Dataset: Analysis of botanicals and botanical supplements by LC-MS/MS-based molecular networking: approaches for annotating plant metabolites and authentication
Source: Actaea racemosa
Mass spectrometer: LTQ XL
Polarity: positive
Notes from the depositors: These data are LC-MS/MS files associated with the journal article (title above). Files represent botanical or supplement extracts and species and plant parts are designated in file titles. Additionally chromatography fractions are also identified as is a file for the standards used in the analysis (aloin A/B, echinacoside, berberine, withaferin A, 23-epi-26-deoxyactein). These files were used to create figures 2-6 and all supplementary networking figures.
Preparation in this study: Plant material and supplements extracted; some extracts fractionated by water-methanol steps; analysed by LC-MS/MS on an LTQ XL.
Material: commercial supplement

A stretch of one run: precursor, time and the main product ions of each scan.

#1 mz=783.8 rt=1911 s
468.5 89
504.6 128
527.7 164
531.7 550
532.7 192
647.0 306
647.8 126
683.8 141
699.4 271
700.1 197
715.0 112
723.8 166
725.7 999
726.8 107
737.5 175
747.5 150
766.1 204
768.0 112

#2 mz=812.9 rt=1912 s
543.8 76
557.8 64
571.0 78
593.6 96
608.8 110
676.4 116
697.7 78
711.8 82
743.8 75
744.7 137
751.9 60
753.8 999
754.8 359
755.9 127
779.9 65
782.0 153
791.5 78
793.9 121

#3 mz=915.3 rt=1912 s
711.1 186
742.8 148
779.0 365
799.0 157
800.8 170
814.8 179
838.6 238
840.9 172
846.9 674
854.9 999
857.0 338
858.2 373
878.8 214
880.3 384
886.0 189
896.6 413
898.0 226
914.9 700

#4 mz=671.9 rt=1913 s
263.8 134
384.6 130
517.9 167
591.7 192
603.1 330
613.6 353
614.8 291
627.4 298
636.2 141
639.7 999
642.8 194
653.1 186
653.8 458
656.9 131
657.5 177
663.5 119
664.6 132
666.3 387

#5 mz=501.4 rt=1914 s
213.2 289
283.3 443
321.5 255
329.3 890
375.6 258
385.1 278
427.4 325
429.4 254
433.0 690
439.7 320
441.2 347
443.5 282
451.2 293
468.4 781
469.3 999
483.4 369
484.6 324
501.7 539

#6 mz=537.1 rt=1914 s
262.3 37
281.2 999
282.4 292
299.2 133
335.3 86
401.3 62
411.0 55
448.7 42
468.7 138
469.5 461
479.5 33
480.7 36
503.1 111
504.3 95
505.2 63
505.9 49
519.0 160
520.0 87

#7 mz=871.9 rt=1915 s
558.0 129
587.2 138
711.6 158
741.5 141
755.7 158
765.8 130
771.1 163
797.8 165
810.1 146
811.2 536
811.9 999
813.0 617
813.9 245
839.0 175
840.0 318
853.0 378
853.9 383
862.3 162

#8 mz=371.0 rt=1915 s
265.4 88
268.3 999
269.2 83
302.3 484
303.0 141
310.6 293
311.6 69
313.4 77
321.3 83
324.2 52
325.4 157
327.3 72
338.2 190
339.2 524
353.5 92
354.9 370
355.6 83
356.5 86

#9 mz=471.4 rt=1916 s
170.9 58
219.1 91
329.2 583
330.2 999
331.2 109
387.4 106
403.0 33
405.2 39
439.4 47
452.5 74
471.6 56

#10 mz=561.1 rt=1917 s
209.0 186
291.6 87
317.7 106
394.4 108
397.2 171
425.0 323
425.6 189
459.6 87
470.3 102
493.1 999
498.4 94
503.6 120
529.6 270
542.6 205
543.5 201
544.8 158
550.5 105
551.6 109

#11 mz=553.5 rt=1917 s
297.2 220
307.0 163
313.2 999
316.5 203
365.5 153
390.3 169
400.5 180
417.1 258
421.4 206
426.6 142
468.7 119
485.4 399
493.4 468
520.6 130
521.6 380
534.8 136
535.8 191
553.5 596

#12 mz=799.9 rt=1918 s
543.7 125
570.7 147
597.2 118
663.1 156
663.9 124
711.9 214
724.2 148
738.8 193
739.8 979
740.8 418
742.0 999
767.8 474
769.8 143
771.3 152
777.2 346
781.9 706
783.8 176
799.6 207

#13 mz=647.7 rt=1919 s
283.2 374
307.3 294
320.1 311
359.4 339
379.1 330
393.4 307
405.4 294
497.2 486
511.0 783
521.1 805
521.7 294
578.8 805
587.6 288
588.8 352
615.5 790
617.5 353
629.7 999
647.6 780

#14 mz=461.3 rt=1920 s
148.9 328
288.7 265
291.2 215
321.2 299
357.2 215
373.1 239
386.2 186
389.7 275
393.0 999
398.4 185
399.8 215
403.3 315
426.3 240
428.5 480
437.8 408
442.2 372
443.4 419
444.7 316

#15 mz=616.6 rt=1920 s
176.9 77
179.0 999
180.0 135
194.9 281
196.1 52
263.2 184
279.1 349
280.3 190
283.3 130
363.3 799
364.3 351
365.2 136
531.5 986
532.5 784
533.6 219
584.7 91
585.7 74
599.3 169

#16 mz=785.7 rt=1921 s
531.8 186
532.6 302
534.1 140
603.5 113
648.9 291
683.9 190
700.8 139
712.0 172
717.1 346
725.4 136
726.0 999
726.9 362
727.8 150
754.0 153
767.8 325
768.6 193
769.9 111
785.8 251

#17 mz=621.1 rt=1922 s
218.3 333
227.3 574
231.8 308
343.2 353
392.6 295
437.6 277
485.2 318
500.4 428
501.6 904
552.5 559
553.1 290
563.7 288
572.3 320
584.6 283
586.5 328
589.4 414
602.7 713
621.5 999

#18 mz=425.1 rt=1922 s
322.5 81
349.3 45
351.3 63
357.1 999
365.2 176
388.2 49
392.3 93
393.4 383
406.4 58
407.4 45

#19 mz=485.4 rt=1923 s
171.0 173
172.0 57
275.0 52
296.9 72
329.2 999
330.3 636
335.5 78
338.3 62
343.3 473
344.2 813
345.3 120
417.2 252
425.3 134
441.7 52
453.5 239
454.5 82
467.2 129
476.4 108

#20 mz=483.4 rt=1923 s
171.0 160
329.2 896
343.3 999
411.2 49
415.0 102
425.2 32
451.4 87
465.1 154
483.5 44

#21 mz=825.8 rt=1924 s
469.4 173
539.8 106
569.6 999
688.3 81
689.4 132
708.1 107
726.0 106
737.7 102
767.2 165
767.9 873
768.8 214
782.3 130
793.6 94
796.9 85
799.6 86
807.7 300
808.8 153
826.1 141

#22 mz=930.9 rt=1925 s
469.4 414
470.4 471
483.5 952
484.5 999
659.1 63
685.8 68
724.8 60
753.8 52
818.9 55
854.0 77
868.7 165
870.0 64
874.5 63
881.9 61
898.8 80
900.3 118
912.9 167
931.1 84

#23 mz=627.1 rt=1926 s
263.0 451
283.4 260
371.0 403
374.2 244
451.2 239
468.7 297
490.9 587
500.5 384
535.1 262
558.4 856
559.1 999
569.6 216
570.5 282
580.7 257
594.9 345
609.6 515
611.7 224
616.0 338

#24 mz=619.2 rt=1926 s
181.0 154
283.3 105
323.9 89
336.6 102
483.1 211
499.6 999
500.6 166
533.5 110
534.6 279
550.5 154
551.2 78
558.7 101
587.8 83
589.0 90
601.6 101
607.1 118
610.6 112
619.5 681

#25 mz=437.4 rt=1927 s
229.7 43
301.3 311
327.5 38
349.2 44
363.4 36
369.2 999
375.4 43
377.3 61
379.2 82
401.4 33
404.4 30
405.4 269
419.1 76
437.3 622

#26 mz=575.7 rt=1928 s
335.3 250
437.3 144
439.1 858
439.9 141
454.7 159
455.5 767
495.5 167
501.8 121
503.7 210
507.1 999
515.5 159
517.7 165
534.6 116
543.5 297
557.4 175
559.3 178
560.2 131
575.5 639

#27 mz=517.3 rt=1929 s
282.1 290
327.2 399
328.8 214
329.9 227
355.4 636
356.4 235
361.1 230
375.8 182
381.0 217
385.4 402
448.9 249
456.5 253
457.3 240
459.5 286
484.6 448
485.6 234
499.5 392
517.5 999

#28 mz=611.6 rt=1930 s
255.3 64
283.1 77
326.5 54
358.8 67
474.9 75
481.4 86
538.2 66
539.0 81
543.2 81
551.4 91
553.4 128
556.3 79
579.0 84
579.6 292
582.1 65
593.1 61
595.3 76
611.5 999

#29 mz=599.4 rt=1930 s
255.4 288
279.7 357
344.6 969
395.0 584
453.5 390
463.0 302
473.6 338
487.3 323
525.6 360
531.0 999
540.6 366
551.3 548
566.5 374
567.5 949
573.5 384
580.6 405
581.5 424
599.5 823

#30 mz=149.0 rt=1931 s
69.1 30
79.1 51
80.8 592
88.3 76
93.0 340
103.0 34
105.0 168
106.9 993
116.9 498
121.0 999
131.0 326
134.8 47
149.1 781

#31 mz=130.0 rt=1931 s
56.9 71
73.9 290
84.0 54
97.8 77
99.8 999
101.9 219
113.0 31
130.1 403

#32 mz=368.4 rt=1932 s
172.0 35
175.1 39
233.1 37
237.1 32
246.0 32
266.4 74
272.3 40
299.2 25
299.9 110
314.4 27
324.5 33
336.4 276
337.4 306
338.5 48
339.4 35
350.4 105
351.2 54
368.5 999

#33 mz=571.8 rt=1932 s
283.4 286
317.3 466
321.4 424
323.4 281
397.7 812
434.7 261
454.2 343
455.6 246
484.7 226
503.1 999
503.9 446
513.7 440
539.3 709
540.5 244
550.6 283
553.5 301
562.2 505
571.4 504

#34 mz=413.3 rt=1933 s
171.0 54
179.0 30
188.9 132
210.9 53
223.1 37
301.1 999
328.6 53
329.4 86
338.7 50
344.7 65
345.4 49
349.4 32
353.5 35
380.4 157
381.2 200
395.1 72
398.2 41
413.4 32

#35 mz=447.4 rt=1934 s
140.5 102
141.1 341
149.1 547
166.8 164
243.0 67
279.2 130
287.3 75
288.8 979
307.3 135
311.0 152
363.2 999
378.8 546
379.5 77
401.1 66
403.4 89
415.4 69
429.2 125
431.0 438

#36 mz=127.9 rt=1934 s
81.9 32
94.9 71
95.9 43
97.9 999
99.9 152
109.0 90
113.9 129

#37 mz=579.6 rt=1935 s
367.6 617
368.6 185
397.3 181
398.4 259
421.1 323
435.3 156
443.2 497
453.1 158
473.8 153
511.3 255
519.8 168
521.3 201
528.8 346
532.8 327
547.2 999
561.6 312
562.5 369
563.3 145

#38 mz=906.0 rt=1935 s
267.1 53
281.0 169
325.1 196
341.0 510
355.1 481
358.9 72
429.1 999
503.0 47
861.5 75
888.2 87

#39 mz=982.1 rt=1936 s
281.0 819
282.1 317
325.1 204
325.9 187
327.0 183
341.1 771
342.1 331
355.2 420
356.3 156
415.0 150
429.2 999
430.1 549
431.1 172
503.0 374
504.0 351
921.9 225
924.0 134
963.3 212

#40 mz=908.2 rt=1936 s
267.1 106
281.2 224
282.0 92
325.0 308
326.0 197
327.1 76
341.0 828
342.1 441
343.2 164
355.1 551
356.0 328
357.1 133
358.6 88
429.0 999
430.1 807
431.1 265
889.8 64
890.8 62

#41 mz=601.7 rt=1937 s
179.1 999
195.0 250
219.1 109
249.1 386
263.0 343
354.3 98
374.2 116
417.3 413
431.2 104
433.2 410
465.3 943
475.1 111
513.6 129
532.8 137
557.8 149
564.2 108
569.6 143
601.5 313

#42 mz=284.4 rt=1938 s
82.7 119
116.2 85
126.0 99
139.1 61
208.8 108
214.0 104
224.2 85
225.9 70
228.4 138
239.3 56
242.1 91
248.4 58
252.1 233
253.1 88
254.9 110
266.2 253
267.2 87
284.4 999

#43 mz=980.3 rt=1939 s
281.1 609
325.1 412
327.1 145
341.0 633
355.2 366
358.5 69
359.1 37
415.1 93
429.1 999
503.0 497
919.2 35
922.1 45
961.9 79
963.1 41

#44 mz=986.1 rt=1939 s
282.9 343
329.0 271
342.0 249
343.1 454
355.2 211
357.2 211
430.2 256
432.2 495
506.2 244
673.7 181
811.7 178
898.0 200
925.0 376
926.0 999
940.9 196
950.1 215
967.9 411
969.1 253

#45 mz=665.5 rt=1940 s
363.3 209
494.5 219
498.4 234
520.5 268
526.4 332
544.6 202
552.5 742
597.0 360
601.5 446
607.7 393
608.4 999
614.0 326
632.5 300
633.6 964
647.4 395
648.9 391
656.4 199
665.5 709

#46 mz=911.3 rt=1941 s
325.0 269
327.0 305
341.1 580
342.0 405
343.0 812
344.1 410
355.2 456
356.1 353
357.1 869
429.1 460
430.1 569
431.1 975
432.1 999
433.2 501
853.0 474
854.1 420
910.9 354
911.7 557

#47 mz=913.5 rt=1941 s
641.0 255
719.0 171
776.7 224
795.8 134
797.1 138
797.9 131
812.1 166
840.0 160
846.4 205
852.3 144
853.1 418
853.9 388
854.9 721
855.9 274
880.5 129
882.2 166
894.9 426
913.6 999

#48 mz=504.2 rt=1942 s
221.1 111
231.8 33
281.1 553
282.3 169
298.8 52
300.0 54
331.0 34
380.9 39
415.2 125
436.0 83
445.3 84
458.7 41
471.4 999
472.5 78
485.4 135
486.4 81
487.4 47
488.8 367

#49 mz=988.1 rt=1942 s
343.2 556
431.3 383
432.5 484
557.4 533
625.6 362
657.7 636
703.5 439
716.2 462
780.5 508
851.6 950
888.4 473
895.3 500
910.4 553
919.6 415
926.8 654
928.1 420
941.9 999
970.1 941

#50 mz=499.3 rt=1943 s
197.2 154
223.1 83
226.9 106
243.0 75
330.1 106
340.2 120
351.3 97
353.6 106
362.8 586
427.4 119
430.4 464
431.0 999
466.3 124
467.4 317
470.5 126
482.3 72
489.7 141
490.5 323

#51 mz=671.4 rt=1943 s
211.2 77
283.5 88
375.1 74
399.6 104
449.4 93
483.4 79
519.1 74
535.2 142
602.9 450
603.7 107
609.8 82
632.2 116
635.7 80
638.8 111
639.6 122
652.8 180
653.7 148
671.5 999

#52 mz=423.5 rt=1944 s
265.2 90
287.0 258
293.4 82
348.7 77
355.1 999
356.3 188
361.6 120
364.6 80
365.2 151
377.4 86
382.2 152
387.4 117
390.4 128
391.3 993
392.2 111
405.4 227
406.5 129
423.3 98

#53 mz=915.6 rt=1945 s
469.4 618
557.4 140
570.0 129
779.3 155
795.6 187
812.9 136
841.1 322
846.9 181
854.9 999
856.0 349
857.0 329
857.9 137
868.8 195
882.8 123
884.0 262
896.9 305
898.1 355
899.6 252

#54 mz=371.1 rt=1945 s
254.0 43
268.2 489
283.0 70
301.7 111
302.4 414
309.3 42
310.3 106
311.4 107
312.4 57
325.5 156
327.4 46
334.7 46
335.3 62
338.3 238
339.3 410
352.6 134
353.3 92
355.1 999

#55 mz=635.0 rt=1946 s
357.1 969
412.7 309
431.0 330
462.6 704
485.2 294
558.6 299
563.7 513
566.2 793
567.4 710
574.6 815
576.7 391
588.9 307
599.1 317
602.8 381
613.5 842
617.0 999
617.6 592
619.8 470

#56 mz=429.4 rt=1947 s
163.1 64
165.1 295
205.0 64
219.3 32
301.3 50
309.3 112
317.2 53
325.0 33
341.0 999
358.2 56
359.0 61
383.7 30
387.4 34
397.0 35
401.4 56
411.6 67
429.4 49

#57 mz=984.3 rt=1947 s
281.0 770
282.1 596
283.0 503
327.0 473
328.0 398
341.1 839
342.1 572
343.1 444
355.1 462
356.2 519
357.2 447
429.1 674
430.1 999
431.1 862
432.1 607
503.9 678
505.0 421
506.1 474

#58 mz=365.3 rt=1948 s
126.0 35
184.9 648
203.0 999
204.1 44
243.0 47
262.3 698
273.1 40
277.2 54
290.3 108
297.0 102
305.2 379
306.1 38
307.4 604
319.3 48
332.5 61
333.3 83
347.2 281
348.3 51

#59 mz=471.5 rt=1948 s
171.0 164
213.2 125
219.1 373
267.3 106
329.2 580
330.3 999
333.2 130
387.4 515
390.9 123
403.1 268
405.0 177
410.6 140
413.3 155
438.2 110
439.3 398
452.5 209
453.6 309
471.5 349

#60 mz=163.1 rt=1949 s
84.0 94
88.8 89
95.0 106
104.8 399
106.0 913
107.0 334
119.0 136
120.9 304
130.0 172
130.8 142
132.0 999
132.9 706
134.2 102
135.0 187
144.9 188
147.1 57
148.9 350
163.1 365
